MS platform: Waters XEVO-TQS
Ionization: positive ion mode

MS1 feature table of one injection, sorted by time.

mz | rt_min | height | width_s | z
282.499 | 12.18 | 1.2e7 | 10 | -
577.081 | 12.18 | 1.2e7 | 26 | -
206.171 | 12.18 | 1.1e7 | 8 | -
576.825 | 12.20 | 1.7e7 | 62 | -
109.154 | 12.20 | 1.1e7 | 9 | -
316.499 | 12.21 | 1.7e7 | 120 | -
435.141 | 12.21 | 1.6e7 | 246 | -
542.253 | 12.21 | 1.2e7 | 14 | -
600.128 | 12.21 | 1.2e7 | 5 | -
600.384 | 12.23 | 1.2e7 | 15 | -
195.221 | 12.25 | 1.5e7 | 155 | -
281.922 | 12.25 | 1.3e7 | 31 | -
163.011 | 12.25 | 1.2e7 | 36 | -
125.100 | 12.26 | 1.1e7 | 11 | -
205.915 | 12.28 | 1.0e7 | 8 | -
176.715 | 12.28 | 9.8e6 | 8 | -
125.228 | 12.30 | 1.1e7 | 8 | -
577.273 | 12.30 | 1.1e7 | 19 | -
205.979 | 12.31 | 1.2e7 | 23 | -
165.829 | 12.31 | 1.2e7 | 11 | -
163.203 | 12.31 | 1.2e7 | 22 | -
179.853 | 12.31 | 1.2e7 | 12 | -
195.349 | 12.31 | 1.1e7 | 16 | -
585.851 | 12.31 | 1.1e7 | 14 | -
149.819 | 12.31 | 1.1e7 | 6 | -
604.162 | 12.33 | 1.5e7 | 19 | -
96.730 | 12.33 | 1.3e7 | 30 | -
576.760 | 12.35 | 1.7e7 | 64 | -
85.331 | 12.35 | 1.6e7 | 133 | -
107.041 | 12.35 | 1.2e7 | 291 | -
106.913 | 12.35 | 1.2e7 | 47 | -
158.400 | 12.35 | 1.2e7 | 5 | -
660.563 | 12.35 | 1.2e7 | 20 | -
107.297 | 12.35 | 1.1e7 | 6 | -
106.977 | 12.36 | 1.4e7 | 243 | -
118.248 | 12.36 | 1.2e7 | 5 | -
777.974 | 12.36 | 1.1e7 | 15 | -
150.011 | 12.38 | 1.1e7 | 12 | -
282.242 | 12.40 | 1.3e7 | 36 | -
282.435 | 12.40 | 1.2e7 | 53 | -
